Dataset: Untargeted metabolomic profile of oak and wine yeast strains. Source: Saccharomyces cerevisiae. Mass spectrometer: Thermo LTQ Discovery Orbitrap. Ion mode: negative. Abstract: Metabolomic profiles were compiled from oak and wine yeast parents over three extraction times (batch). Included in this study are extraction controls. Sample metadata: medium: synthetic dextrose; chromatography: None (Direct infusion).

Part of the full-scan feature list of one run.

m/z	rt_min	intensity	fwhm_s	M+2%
163.901	0.13	1.2e5	5	-
311.169	0.13	1.1e5	9	-
72.846	0.13	7.6e4	4	-
72.837	0.13	6.2e4	3	-
299.005	0.13	3.9e4	10	-
422.230	0.13	3.0e4	5	-
89.025	0.14	3.8e5	7	-
163.888	0.14	1.3e5	4	-
271.228	0.14	1.0e5	6	-
163.929	0.14	8.3e4	5	-
326.635	0.14	5.5e4	6	-
265.148	0.14	4.2e4	10	-
679.585	0.14	3.8e4	5	-
654.881	0.14	3.3e4	4	-
96.960	0.14	1.0e7	6	-
79.958	0.14	1.0e6	7	-
655.719	0.14	2.7e5	2	-
655.913	0.14	1.6e5	3	-
466.774	0.14	9.8e4	6	-
656.338	0.14	5.1e4	5	-
297.153	0.14	4.3e4	8	-
292.895	0.14	4.1e4	4	-
655.954	0.15	2.0e5	4	-
59.014	0.15	1.5e5	14	-
656.149	0.15	1.5e5	2	-
656.184	0.15	1.0e5	4	-
199.170	0.15	6.4e4	9	-
332.847	0.15	5.3e4	5	-
488.755	0.15	4.8e4	7	-
72.877	0.15	4.4e4	15	-
194.928	0.16	1.8e6	7	-
227.202	0.16	1.0e6	8	-
368.807	0.16	4.4e5	7	-
655.860	0.16	4.1e5	3	-
655.292	0.16	2.2e5	5	-
196.923	0.16	1.7e5	6	-
253.217	0.16	1.3e5	7	-
421.226	0.16	1.2e5	9	-
171.139	0.16	1.1e5	8	-
97.960	0.16	1.0e5	6	-
163.953	0.16	9.8e4	3	-
370.803	0.16	9.7e4	7	-
87.009	0.16	7.5e4	12	-
102.056	0.16	6.6e4	9	-
81.953	0.16	4.7e4	7	-
116.072	0.16	4.1e4	6	-
232.883	0.17	2.5e6	7	-
98.956	0.17	4.2e5	8	-
281.248	0.17	1.5e5	9	-
72.813	0.17	5.5e4	5	-
72.854	0.17	5.0e4	10	-
195.597	0.17	4.2e4	4	-
195.584	0.17	3.8e4	3	-
72.788	0.17	3.0e4	2	-
655.222	0.18	3.8e5	3	-
655.268	0.18	3.1e5	2	-
655.323	0.18	1.8e5	5	-
234.878	0.18	1.5e5	5	-
91.040	0.18	1.5e5	10	-
504.729	0.18	1.3e5	5	-
78.959	0.18	1.2e5	14	-
655.047	0.18	1.0e5	6	-
163.841	0.18	1.0e5	3	-
234.883	0.18	8.7e4	8	-
72.814	0.18	8.3e4	2	-
72.801	0.18	6.0e4	5	-
96.958	0.18	5.9e4	5	-
72.820	0.18	4.6e4	4	-
218.905	0.18	4.1e4	4	-
163.772	0.18	3.6e4	4	-
506.726	0.18	3.5e4	5	-
72.794	0.18	3.3e4	4	-
655.345	0.18	2.7e5	5	-
163.854	0.18	1.0e5	16	-
96.964	0.18	6.0e4	4	-
434.929	0.18	4.1e4	5	-
280.985	0.18	3.3e4	6	-
96.970	0.19	4.3e5	11	-
270.839	0.19	1.4e5	7	-
326.624	0.19	1.4e5	4	-
119.035	0.19	1.3e5	13	-
163.905	0.19	1.1e5	6	-
163.978	0.19	1.0e5	7	-
98.965	0.19	7.5e4	8	-
72.879	0.19	5.5e4	10	-
216.919	0.19	4.7e4	13	-
357.006	0.19	3.4e4	4	-
87.272	0.19	3.2e4	34	-
488.859	0.19	3.0e4	2	-
194.937	0.20	5.2e5	7	-
277.023	0.20	4.9e5	5	-
655.705	0.20	3.4e5	6	-
232.893	0.20	2.9e5	7	-
314.979	0.20	2.4e5	11	-
495.042	0.20	2.1e5	11	-
71.014	0.20	2.0e5	16	-
450.902	0.20	1.7e5	7	-
224.948	0.20	1.3e5	9	-
406.762	0.20	7.3e4	5	-
215.033	0.20	5.3e4	9	-
